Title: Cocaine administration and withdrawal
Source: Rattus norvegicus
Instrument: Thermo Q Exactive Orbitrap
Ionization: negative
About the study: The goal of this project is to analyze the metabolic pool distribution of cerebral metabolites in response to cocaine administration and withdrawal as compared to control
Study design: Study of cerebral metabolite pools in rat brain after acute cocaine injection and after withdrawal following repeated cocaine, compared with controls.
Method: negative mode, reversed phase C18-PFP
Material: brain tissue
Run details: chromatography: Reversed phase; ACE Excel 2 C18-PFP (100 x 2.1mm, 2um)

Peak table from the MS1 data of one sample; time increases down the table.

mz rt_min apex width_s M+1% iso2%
540.2 5.03 6.5e3 6 - -
806.4 5.03 5.5e3 2 - -
285.1 5.04 3.4e4 2 19 -
227.2 5.04 3.2e4 2 - -
449.2 5.04 2.7e4 2 28 -
941.2 5.04 9.1e3 3 - -
258.2 5.04 6.8e3 2 - -
151.1 5.04 6.5e3 4 - -
483.3 5.04 6.1e3 3 - -
959.2 5.04 6.1e3 5 - -
607.5 5.05 2.4e4 2 44 -
995.5 5.05 1.2e4 3 - -
624.0 5.05 6.4e3 2 - -
925.1 5.05 1.1e4 3 - -
537.6 5.05 8.2e3 2 - -
898.6 5.05 7.5e3 3 - -
534.4 5.05 5.6e3 6 - -
316.2 5.06 4.1e4 4 - -
230.1 5.06 2.2e4 3 25 -
294.3 5.06 1.1e4 3 - -
442.4 5.06 9.4e3 3 - -
358.1 5.06 9.3e3 3 - -
994.0 5.06 8.9e3 4 - -
927.8 5.06 8.7e3 8 - -
843.3 5.06 6.3e3 7 - -
495.3 5.06 6.1e3 6 - -
413.3 5.06 5.5e3 6 - -
291.2 5.07 1.7e4 7 - -
353.1 5.07 1.4e4 5 - -
206.4 5.07 1.3e4 2 - -
459.3 5.07 9.6e3 4 - -
740.7 5.07 9.0e3 3 - -
771.4 5.07 8.6e3 3 - -
386.3 5.07 8.2e3 5 - -
437.2 5.07 8.0e3 5 - -
956.5 5.07 7.5e3 3 - -
564.8 5.07 7.3e3 3 - -
631.3 5.07 7.3e3 5 - -
436.2 5.07 6.7e3 4 - -
860.3 5.07 6.6e3 3 - -
658.3 5.07 6.0e3 4 - -
502.9 5.07 6.0e3 4 - -
349.2 5.07 5.7e3 6 - -
194.1 5.08 4.2e4 2 - -
463.1 5.08 3.0e4 5 - -
360.9 5.08 2.2e4 2 - -
934.5 5.08 1.1e4 2 - -
444.7 5.08 6.6e3 3 - -
149.1 5.08 6.6e3 2 - -
466.5 5.08 6.3e3 5 - -
564.2 5.08 5.8e3 4 - -
677.1 5.08 5.7e3 3 69 -
185.1 5.08 2.7e4 5 15 -
385.3 5.08 1.7e4 2 - -
524.8 5.08 1.6e4 3 - -
233.2 5.08 8.0e3 3 - -
970.1 5.08 5.8e3 3 - -
517.2 5.09 1.5e4 2 50 -
237.2 5.09 6.3e3 3 - -
584.2 5.09 6.0e3 2 - -
609.4 5.09 5.5e3 7 - -
209.2 5.10 1.9e4 2 - -
479.2 5.10 1.7e4 2 42 -
250.8 5.10 1.4e4 10 - -
206.7 5.10 8.7e3 3 - -
415.2 5.10 7.0e3 9 - -
794.7 5.10 5.5e3 4 - -
265.2 5.10 2.6e4 2 22 -
382.4 5.10 1.3e4 3 - -
245.2 5.10 1.2e4 2 - -
412.3 5.10 1.1e4 3 - -
367.3 5.10 7.9e3 3 - -
869.7 5.10 6.5e3 3 - -
694.9 5.10 5.8e3 3 - -
484.4 5.10 5.7e3 11 - -
315.3 5.11 4.3e4 2 - -
430.3 5.11 1.1e4 3 - -
935.3 5.11 1.0e4 2 - -
883.3 5.11 6.5e3 4 - -
527.1 5.11 6.3e3 8 - -
420.3 5.11 6.2e3 4 - -
702.2 5.11 6.1e3 9 - -
428.4 5.11 5.6e3 3 - -
426.3 5.11 5.5e3 3 - -
503.3 5.11 5.5e3 9 - -
301.0 5.12 2.6e4 3 24 -
432.3 5.12 1.1e4 3 - -
633.4 5.12 8.0e3 8 - -
611.4 5.12 7.9e3 3 - -
739.1 5.12 7.2e3 5 - -
664.5 5.12 6.3e3 3 - -
329.2 5.13 1.8e4 3 - -
703.2 5.13 8.6e3 3 63 -
362.3 5.13 8.3e3 3 - -
444.2 5.13 6.8e3 3 - -
558.5 5.13 6.2e3 4 - -
864.2 5.13 6.1e3 4 - -
953.5 5.13 6.1e3 4 - -
649.7 5.13 5.8e3 2 - -
725.2 5.13 5.8e3 5 - -
